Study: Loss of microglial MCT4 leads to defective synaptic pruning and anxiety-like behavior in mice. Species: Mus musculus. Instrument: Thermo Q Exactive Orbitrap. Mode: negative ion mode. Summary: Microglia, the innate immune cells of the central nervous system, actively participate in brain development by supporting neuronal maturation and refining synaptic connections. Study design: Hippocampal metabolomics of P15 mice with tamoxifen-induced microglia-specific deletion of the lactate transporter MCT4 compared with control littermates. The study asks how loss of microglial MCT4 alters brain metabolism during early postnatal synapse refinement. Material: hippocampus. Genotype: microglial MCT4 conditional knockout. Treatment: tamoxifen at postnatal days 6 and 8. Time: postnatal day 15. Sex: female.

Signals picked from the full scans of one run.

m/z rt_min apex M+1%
165.040 4.34 4.0e3 -
182.056 4.34 3.7e3 -
95.979 4.35 9.5e4 -
92.024 4.35 9.3e4 -
75.007 4.35 8.4e4 -
351.860 4.35 3.7e3 -
129.066 4.35 3.5e3 -
157.920 4.35 2.9e3 -
136.935 4.35 2.7e3 -
161.889 4.36 8.4e3 -
83.026 4.36 4.2e3 -
139.039 4.36 4.1e3 -
242.941 4.36 3.8e3 -
154.994 4.36 3.4e3 -
180.940 4.36 3.4e3 -
176.928 4.37 3.5e3 -
164.020 4.37 2.9e3 -
116.931 4.38 6.6e3 -
186.876 4.38 3.4e3 -
140.977 4.39 3.3e3 -
159.938 4.39 3.1e3 -
283.264 4.40 4.1e3 -
172.949 4.40 3.2e3 -
254.864 4.42 4.4e3 -
250.866 4.42 3.8e3 -
83.049 4.42 3.5e3 -
112.954 4.42 3.3e3 -
123.044 4.42 2.7e3 -
334.797 4.43 4.8e3 -
192.077 4.43 3.6e3 -
173.081 4.43 3.5e3 -
139.039 4.43 3.5e3 -
217.853 4.43 2.9e3 -
256.865 4.44 4.6e3 -
199.896 4.44 4.6e3 -
253.866 4.44 4.4e3 -
269.861 4.44 3.7e3 -
145.061 4.44 3.5e3 -
137.023 4.44 3.4e3 -
193.910 4.44 3.3e3 -
342.797 4.44 3.1e3 -
161.889 4.45 6.2e3 -
318.848 4.45 3.9e3 -
116.078 4.45 3.9e3 -
189.077 4.45 3.3e3 -
125.023 4.45 3.2e3 -
93.044 4.46 3.2e3 -
137.054 4.46 2.8e3 -
96.044 4.47 3.7e3 -
149.034 4.47 3.5e3 -
183.076 4.47 3.5e3 -
187.071 4.47 3.4e3 -
113.034 4.48 6.1e4 -
270.859 4.48 4.6e3 -
168.041 4.48 3.4e3 -
86.023 4.49 9.8e4 3
75.007 4.49 9.1e4 -
272.860 4.49 5.3e3 -
134.895 4.49 5.1e3 -
123.030 4.49 3.4e3 -
142.989 4.49 3.1e3 -
149.059 4.50 2.8e3 -
98.971 4.52 6.1e4 -
159.101 4.52 3.3e3 -
246.981 4.54 2.8e3 -
91.029 4.55 9.4e4 -
115.002 4.55 4.7e3 -
180.940 4.55 3.2e3 -
112.954 4.55 3.2e3 -
300.912 4.55 2.9e3 -
116.933 4.56 6.7e3 -
336.795 4.56 3.3e3 -
310.902 4.56 2.9e3 -
147.019 4.56 2.8e3 -
146.960 4.56 2.8e3 -
286.911 4.56 2.8e3 -
181.875 4.56 2.8e3 -
323.028 4.56 2.7e3 -
153.054 4.56 2.6e3 -
128.070 4.57 3.1e3 -
161.912 4.57 3.8e3 -
196.935 4.57 3.7e3 -
123.030 4.57 3.3e3 -
130.956 4.57 3.0e3 -
159.938 4.57 2.9e3 -
80.000 4.58 5.7e3 -
136.968 4.58 3.6e3 -
233.924 4.58 3.1e3 -
98.971 4.59 5.2e4 -
161.889 4.59 5.8e3 -
140.977 4.59 3.2e3 -
156.040 4.59 3.1e3 -
149.034 4.60 2.8e3 -
144.040 4.61 3.0e3 -
130.058 4.62 3.0e3 -
167.045 4.62 2.9e3 -
213.149 4.62 2.7e3 -
276.942 4.62 2.7e3 -
95.979 4.63 9.9e4 -
99.018 4.63 8.9e4 -
